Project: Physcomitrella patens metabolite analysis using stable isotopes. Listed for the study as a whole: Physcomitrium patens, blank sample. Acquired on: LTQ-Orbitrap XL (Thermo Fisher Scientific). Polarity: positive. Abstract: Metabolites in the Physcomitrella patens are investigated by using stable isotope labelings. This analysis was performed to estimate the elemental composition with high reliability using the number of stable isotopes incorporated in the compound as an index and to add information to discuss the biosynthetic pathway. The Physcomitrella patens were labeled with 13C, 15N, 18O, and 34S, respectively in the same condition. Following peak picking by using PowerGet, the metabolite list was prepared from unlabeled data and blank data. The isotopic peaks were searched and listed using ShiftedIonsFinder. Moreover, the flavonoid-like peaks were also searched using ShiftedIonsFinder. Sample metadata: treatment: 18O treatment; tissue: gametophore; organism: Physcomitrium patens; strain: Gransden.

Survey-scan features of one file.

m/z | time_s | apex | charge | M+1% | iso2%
383.180 | 1210 | 2.5e5 | - | - | -
398.202 | 1210 | 1.8e5 | - | - | -
231.050 | 1210 | 1.5e5 | - | - | -
763.330 | 1210 | 1.4e5 | 1 | 45 | 81
712.301 | 1210 | 1.3e5 | 1 | 26 | 106
480.162 | 1213 | 6.9e5 | 1 | 18 | 48
484.170 | 1213 | 3.0e5 | 1 | 21 | 83
488.179 | 1213 | 2.2e5 | 1 | 22 | 89
492.187 | 1213 | 1.8e5 | 1 | 18 | -
434.166 | 1213 | 1.7e5 | 1 | 20 | -
522.161 | 1213 | 1.6e5 | - | - | -
313.117 | 1213 | 1.4e5 | - | - | -
309.108 | 1215 | 3.6e5 | 1 | 13 | -
147.044 | 1215 | 3.6e5 | 1 | 11 | -
311.112 | 1215 | 2.3e5 | - | - | -
149.048 | 1215 | 1.8e5 | - | - | -
340.160 | 1215 | 1.7e5 | - | - | -
669.276 | 1216 | 2.0e5 | 1 | 31 | 101
363.071 | 1216 | 1.4e5 | 1 | 18 | -
340.197 | 1218 | 6.7e5 | 1 | 15 | 14
143.107 | 1218 | 6.2e5 | 1 | 8 | 6
704.324 | 1218 | 5.9e5 | 1 | 41 | 25
323.170 | 1218 | 3.6e5 | 1 | 15 | 19
434.129 | 1218 | 2.5e5 | 1 | 23 | 18
798.257 | 1218 | 2.5e5 | 1 | 34 | 26
645.333 | 1218 | 1.9e5 | - | - | -
391.160 | 1218 | 1.6e5 | 1 | 22 | 20
673.285 | 1218 | 1.5e5 | - | - | -
125.096 | 1218 | 1.5e5 | - | - | -
704.288 | 1218 | 1.4e5 | - | - | -
675.290 | 1218 | 1.4e5 | - | - | -
338.171 | 1218 | 1.2e5 | - | - | -
399.092 | 1220 | 3.2e5 | 1 | 16 | 15
190.123 | 1220 | 2.4e5 | - | - | -
781.278 | 1220 | 2.0e5 | 1 | 39 | 75
476.307 | 1220 | 1.9e5 | 1 | 18 | -
381.082 | 1220 | 1.2e5 | 1 | 33 | -
161.117 | 1221 | 7.0e5 | 1 | 13 | 13
280.121 | 1221 | 4.8e5 | 1 | 12 | -
391.532 | 1221 | 2.9e5 | 3 | 42 | -
282.126 | 1221 | 1.8e5 | - | - | -
152.071 | 1221 | 1.6e5 | - | - | -
169.076 | 1221 | 1.5e5 | - | - | -
401.108 | 1221 | 1.2e5 | - | - | -
491.212 | 1223 | 2.5e5 | 1 | 20 | 103
669.267 | 1223 | 1.7e5 | - | - | -
158.118 | 1223 | 1.4e5 | - | - | -
225.149 | 1223 | 1.3e5 | 1 | 19 | -
227.153 | 1223 | 1.3e5 | - | - | -
495.221 | 1223 | 1.2e5 | 1 | 21 | -
147.138 | 1225 | 4.9e5 | - | - | -
450.187 | 1225 | 2.1e5 | 1 | 20 | 84
290.160 | 1227 | 6.5e5 | 1 | 14 | 11
262.129 | 1228 | 5.0e5 | 1 | 13 | -
810.282 | 1228 | 1.4e5 | 1 | 35 | 34
808.277 | 1228 | 1.2e5 | 1 | 39 | -
149.142 | 1230 | 8.1e5 | 1 | 10 | -
337.092 | 1230 | 4.2e5 | 1 | 18 | -
129.127 | 1230 | 3.3e5 | - | - | -
762.245 | 1230 | 2.7e5 | 1 | 40 | 16
326.217 | 1230 | 2.6e5 | 1 | 15 | -
473.202 | 1230 | 2.5e5 | 1 | 23 | 104
355.102 | 1230 | 2.0e5 | 1 | 17 | -
681.297 | 1230 | 2.0e5 | 1 | 33 | 72
619.379 | 1230 | 1.9e5 | 1 | 29 | 43
415.233 | 1230 | 1.8e5 | 1 | 26 | -
111.117 | 1230 | 1.7e5 | - | - | -
131.132 | 1230 | 1.7e5 | - | - | -
319.081 | 1230 | 1.6e5 | 1 | 16 | -
328.222 | 1230 | 1.6e5 | 1 | 13 | -
617.374 | 1230 | 1.5e5 | 1 | 27 | -
365.126 | 1232 | 1.4e5 | - | - | -
406.161 | 1236 | 1.5e5 | - | - | -
667.261 | 1236 | 1.3e5 | 1 | 39 | -
474.161 | 1237 | 2.4e5 | 1 | 21 | 14
191.070 | 1237 | 2.3e5 | 1 | 12 | -
429.187 | 1237 | 2.0e5 | 1 | 35 | 35
273.222 | 1237 | 1.4e5 | - | - | -
346.132 | 1239 | 8.1e5 | 1 | 18 | 5
279.170 | 1241 | 3.3e5 | - | - | -
830.280 | 1241 | 3.3e5 | 1 | 40 | 99
834.289 | 1241 | 2.6e5 | 1 | 39 | 50
828.276 | 1241 | 1.9e5 | 1 | 44 | -
436.154 | 1241 | 1.6e5 | - | - | -
669.276 | 1243 | 3.1e5 | 1 | 38 | 105
673.285 | 1243 | 2.4e5 | 1 | 37 | 86
677.294 | 1243 | 1.8e5 | 1 | 41 | 66
324.202 | 1243 | 1.7e5 | - | - | -
352.233 | 1243 | 1.4e5 | - | - | -
516.201 | 1243 | 1.2e5 | - | - | -
307.175 | 1245 | 6.0e5 | 1 | 14 | -
145.122 | 1245 | 2.9e5 | - | - | -
392.182 | 1245 | 1.9e5 | 1 | 14 | -
129.127 | 1245 | 1.8e5 | - | - | -
653.282 | 1245 | 1.5e5 | 1 | 35 | 78
394.186 | 1245 | 1.4e5 | 1 | 27 | 23
457.207 | 1246 | 8.3e5 | 1 | 20 | 70
350.207 | 1246 | 4.3e5 | 1 | 19 | 7
439.196 | 1246 | 4.0e5 | 1 | 24 | 48
492.244 | 1246 | 2.9e5 | 1 | 29 | 75
424.181 | 1246 | 2.6e5 | 1 | 13 | 20
389.144 | 1246 | 2.4e5 | 1 | 16 | 20
204.123 | 1246 | 1.4e5 | - | - | -
287.215 | 1246 | 1.3e5 | - | - | -
461.215 | 1246 | 1.2e5 | - | - | -
287.225 | 1248 | 5.4e5 | - | - | -
287.239 | 1248 | 4.8e5 | 1 | 15 | -
191.143 | 1248 | 2.2e5 | - | - | -
413.097 | 1248 | 2.2e5 | - | - | -
287.212 | 1248 | 1.6e5 | - | - | -
520.333 | 1248 | 1.4e5 | 1 | 25 | -
421.186 | 1248 | 1.3e5 | - | - | -
288.231 | 1250 | 3.9e5 | - | - | -
573.459 | 1250 | 3.8e5 | 1 | 28 | -
411.092 | 1250 | 2.9e5 | 1 | 21 | -
287.242 | 1251 | 5.0e5 | 1 | 14 | 106
287.218 | 1251 | 2.9e5 | - | - | -
287.248 | 1251 | 2.7e5 | - | - | -
287.245 | 1251 | 2.4e5 | - | - | -
287.207 | 1251 | 1.2e5 | - | - | -
430.134 | 1253 | 7.6e5 | 1 | 20 | -
415.112 | 1253 | 5.7e5 | 1 | 25 | 8
397.102 | 1253 | 4.3e5 | 1 | 25 | -
785.344 | 1253 | 3.2e5 | 1 | 36 | 43
339.144 | 1253 | 3.0e5 | 1 | 15 | -
432.139 | 1253 | 2.7e5 | 1 | 22 | -
724.321 | 1253 | 2.2e5 | - | - | -
621.256 | 1253 | 1.9e5 | 1 | 43 | -
627.268 | 1253 | 1.4e5 | - | - | -
840.343 | 1253 | 1.4e5 | 1 | 36 | 30
662.286 | 1253 | 1.2e5 | - | - | -
357.154 | 1255 | 7.6e5 | 1 | 19 | 18
231.050 | 1255 | 6.9e5 | 1 | 9 | -
305.123 | 1255 | 5.0e5 | 1 | 16 | 9
623.260 | 1255 | 2.3e5 | 1 | 34 | 79
715.302 | 1255 | 2.1e5 | 1 | 36 | 27
910.385 | 1255 | 1.9e5 | 1 | 44 | 33
287.113 | 1255 | 1.8e5 | - | - | -
645.260 | 1255 | 1.6e5 | - | - | -
321.133 | 1255 | 1.5e5 | - | - | -
571.187 | 1255 | 1.2e5 | - | - | -
293.186 | 1256 | 1.6e5 | - | - | -
376.223 | 1258 | 7.8e5 | 1 | 18 | -
307.175 | 1258 | 5.8e5 | 1 | 15 | -
262.129 | 1258 | 3.6e5 | 1 | 12 | -
145.122 | 1258 | 2.9e5 | - | - | -
682.256 | 1258 | 1.3e5 | 1 | 26 | -
378.227 | 1260 | 3.6e5 | 1 | 18 | -
332.197 | 1260 | 2.0e5 | - | - | -
352.233 | 1260 | 1.8e5 | - | - | -
390.202 | 1260 | 1.2e5 | - | - | -
591.156 | 1264 | 5.7e5 | 1 | 30 | 19
145.050 | 1264 | 3.0e5 | - | - | -
388.160 | 1264 | 2.1e5 | - | - | -
289.071 | 1264 | 2.1e5 | - | - | -
735.271 | 1264 | 1.8e5 | 1 | 28 | 39
418.134 | 1264 | 1.8e5 | 1 | 21 | -
803.291 | 1264 | 1.5e5 | 1 | 38 | -
361.126 | 1264 | 1.5e5 | - | - | -
654.274 | 1264 | 1.4e5 | - | - | -
752.297 | 1264 | 1.4e5 | 1 | 33 | 30
381.058 | 1264 | 1.2e5 | - | - | -
370.062 | 1264 | 1.2e5 | 2 | 27 | -
470.191 | 1264 | 1.2e5 | - | - | -
666.303 | 1264 | 1.2e5 | 1 | 27 | 70
651.249 | 1265 | 2.9e5 | 1 | 31 | 14
466.182 | 1265 | 2.8e5 | 1 | 23 | 60
475.175 | 1265 | 2.0e5 | 1 | 25 | -
1044.320 | 1265 | 1.4e5 | 1 | 65 | 41
147.102 | 1267 | 3.9e5 | - | - | -
309.154 | 1267 | 2.5e5 | - | - | -
326.181 | 1267 | 2.3e5 | - | - | -
668.276 | 1267 | 2.0e5 | - | - | -
351.108 | 1269 | 4.3e5 | 1 | 17 | 12
404.155 | 1269 | 2.7e5 | - | - | -
524.234 | 1269 | 1.8e5 | 1 | 25 | 76
400.218 | 1269 | 1.7e5 | - | - | -
338.171 | 1269 | 1.7e5 | - | - | -
660.271 | 1269 | 1.6e5 | - | - | -
406.160 | 1269 | 1.6e5 | - | - | -
338.160 | 1269 | 1.5e5 | - | - | -
460.145 | 1269 | 1.4e5 | - | - | -
643.245 | 1269 | 1.3e5 | - | - | -
393.141 | 1270 | 6.7e5 | 1 | 23 | -
395.145 | 1270 | 4.3e5 | 1 | 19 | 4
393.169 | 1270 | 3.5e5 | - | - | -
387.649 | 1270 | 2.2e5 | 2 | 38 | -
389.144 | 1270 | 1.8e5 | 1 | 19 | -
386.647 | 1270 | 1.8e5 | 2 | 41 | -
388.651 | 1270 | 1.7e5 | 2 | 30 | -
424.181 | 1270 | 1.5e5 | - | - | -
389.653 | 1270 | 1.2e5 | - | - | -
279.170 | 1272 | 4.5e5 | 1 | 17 | -
447.175 | 1272 | 2.3e5 | 1 | 18 | 50
445.171 | 1272 | 1.9e5 | 1 | 21 | -
482.212 | 1272 | 1.8e5 | 1 | 26 | 58
465.185 | 1272 | 1.7e5 | - | - | -
480.208 | 1272 | 1.4e5 | - | - | -
409.164 | 1272 | 1.3e5 | - | - | -
463.181 | 1272 | 1.3e5 | - | - | -
